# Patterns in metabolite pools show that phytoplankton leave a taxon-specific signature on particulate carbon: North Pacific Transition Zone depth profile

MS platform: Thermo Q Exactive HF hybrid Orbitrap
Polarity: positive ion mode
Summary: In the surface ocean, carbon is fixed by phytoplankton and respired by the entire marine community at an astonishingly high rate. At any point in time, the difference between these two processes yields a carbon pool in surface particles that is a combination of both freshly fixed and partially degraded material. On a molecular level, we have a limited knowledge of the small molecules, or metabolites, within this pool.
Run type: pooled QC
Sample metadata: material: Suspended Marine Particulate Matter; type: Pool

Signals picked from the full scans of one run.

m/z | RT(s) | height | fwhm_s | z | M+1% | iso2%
216.124 | 422 | 4.7e4 | 38 | - | - | -
279.159 | 422 | 4.6e4 | 14 | - | - | -
136.022 | 422 | 4.5e4 | 101 | - | - | -
170.129 | 422 | 4.3e4 | 230 | - | - | -
199.181 | 422 | 4.1e4 | 23 | - | - | -
111.075 | 422 | 3.3e4 | 14 | - | - | -
73.077 | 423 | 3.6e4 | 6 | - | - | -
113.091 | 425 | 2.2e5 | 183 | - | - | -
96.058 | 425 | 7.3e4 | 66 | - | - | -
115.051 | 425 | 4.4e4 | 76 | - | - | -
126.086 | 425 | 3.7e4 | 13 | - | - | -
162.113 | 426 | 1.8e5 | 19 | - | - | -
165.077 | 426 | 4.1e4 | 27 | - | - | -
126.055 | 426 | 4.1e4 | 4 | - | - | -
183.113 | 426 | 3.9e4 | 11 | - | - | -
282.120 | 426 | 3.8e4 | 8 | - | - | -
144.077 | 426 | 3.6e4 | 7 | - | - | -
152.949 | 426 | 3.4e4 | 18 | - | - | -
301.176 | 426 | 3.0e4 | 9 | - | - | -
244.112 | 427 | 8.8e4 | 19 | - | - | -
188.128 | 427 | 4.3e4 | 36 | - | - | -
154.072 | 427 | 4.2e4 | 17 | - | - | -
136.076 | 427 | 4.0e4 | 15 | - | - | -
332.186 | 427 | 3.8e4 | 23 | - | - | -
330.264 | 427 | 3.4e4 | 11 | - | - | -
138.091 | 427 | 3.4e4 | 20 | - | - | -
215.103 | 427 | 4.6e4 | 10 | - | - | -
394.189 | 427 | 3.7e4 | 12 | - | - | -
166.050 | 427 | 3.4e4 | 13 | - | - | -
153.074 | 428 | 9.6e4 | 16 | - | - | -
130.050 | 428 | 4.6e4 | 17 | - | - | -
91.095 | 428 | 4.0e4 | 9 | - | - | -
133.076 | 428 | 4.0e4 | 11 | - | - | -
196.145 | 428 | 3.9e4 | 8 | - | - | -
184.108 | 428 | 3.8e4 | 19 | - | - | -
82.066 | 429 | 4.2e4 | 19 | - | - | -
296.053 | 429 | 3.8e4 | 6 | - | - | -
106.065 | 429 | 3.5e4 | 16 | - | - | -
72.045 | 430 | 5.8e4 | 28 | - | - | -
275.143 | 430 | 3.6e4 | 14 | - | - | -
174.113 | 431 | 6.2e4 | 20 | - | - | -
122.547 | 431 | 3.4e4 | 8 | - | - | -
173.129 | 432 | 5.7e4 | 25 | - | - | -
149.071 | 432 | 4.4e4 | 17 | - | - | -
126.055 | 432 | 4.1e4 | 5 | - | - | -
176.093 | 432 | 3.9e4 | 18 | - | - | -
211.300 | 432 | 3.8e4 | 22 | - | - | -
107.049 | 432 | 3.5e4 | 8 | - | - | -
154.061 | 432 | 3.0e4 | 6 | - | - | -
297.160 | 433 | 4.9e4 | 15 | - | - | -
158.081 | 433 | 4.7e4 | 103 | - | - | -
144.077 | 433 | 3.8e4 | 6 | - | - | -
73.077 | 433 | 3.8e4 | 7 | - | - | -
283.165 | 433 | 3.7e4 | 11 | - | - | -
385.197 | 433 | 3.3e4 | 22 | - | - | -
98.097 | 433 | 3.1e4 | 20 | - | - | -
163.075 | 434 | 5.8e4 | 14 | - | - | -
194.129 | 434 | 5.5e4 | 313 | - | - | -
356.279 | 434 | 4.8e4 | 24 | - | - | -
288.290 | 434 | 4.5e4 | 23 | - | - | -
132.138 | 434 | 4.2e4 | 13 | - | - | -
357.099 | 434 | 3.6e4 | 17 | - | - | -
236.910 | 434 | 3.5e4 | 10 | - | - | -
155.118 | 434 | 3.3e4 | 14 | - | - | -
134.118 | 435 | 6.7e4 | 89 | - | - | -
214.119 | 435 | 4.1e4 | 9 | - | - | -
373.962 | 435 | 3.8e4 | 13 | - | - | -
244.264 | 435 | 3.6e4 | 15 | - | - | -
88.051 | 436 | 8.2e4 | 118 | - | - | -
227.139 | 436 | 7.0e4 | 156 | - | - | -
136.062 | 436 | 5.3e4 | 29 | - | - | -
197.129 | 436 | 4.0e4 | 25 | - | - | -
94.546 | 436 | 3.5e4 | 10 | - | - | -
153.139 | 436 | 3.4e4 | 7 | - | - | -
218.104 | 436 | 3.1e4 | 5 | - | - | -
165.008 | 437 | 1.9e5 | 106 | - | - | -
165.071 | 437 | 8.2e4 | 16 | - | - | -
147.978 | 437 | 4.5e4 | 28 | - | - | -
158.154 | 437 | 7.0e4 | 30 | - | - | -
261.160 | 437 | 7.0e4 | 48 | - | - | -
249.123 | 437 | 6.7e4 | 35 | - | - | -
425.179 | 437 | 6.4e4 | 20 | - | - | -
281.150 | 437 | 5.0e4 | 10 | - | - | -
403.591 | 437 | 4.5e4 | 7 | - | - | -
210.076 | 437 | 4.3e4 | 23 | - | - | -
299.161 | 437 | 4.2e4 | 25 | - | - | -
131.163 | 437 | 3.9e4 | 16 | - | - | -
188.000 | 437 | 3.9e4 | 4 | - | - | -
89.035 | 437 | 3.1e4 | 6 | - | - | -
127.062 | 438 | 1.4e5 | 123 | - | - | -
456.155 | 438 | 6.7e4 | 25 | - | - | -
340.041 | 438 | 5.8e4 | 13 | - | - | -
380.021 | 438 | 5.2e4 | 11 | - | - | -
141.102 | 438 | 5.1e4 | 27 | - | - | -
230.150 | 438 | 4.3e4 | 11 | - | - | -
356.938 | 438 | 4.1e4 | 14 | - | - | -
168.088 | 438 | 4.1e4 | 17 | - | - | -
226.108 | 438 | 3.8e4 | 15 | - | - | -
447.160 | 439 | 1.5e5 | 84 | - | - | -
189.123 | 439 | 1.3e5 | 18 | - | - | -
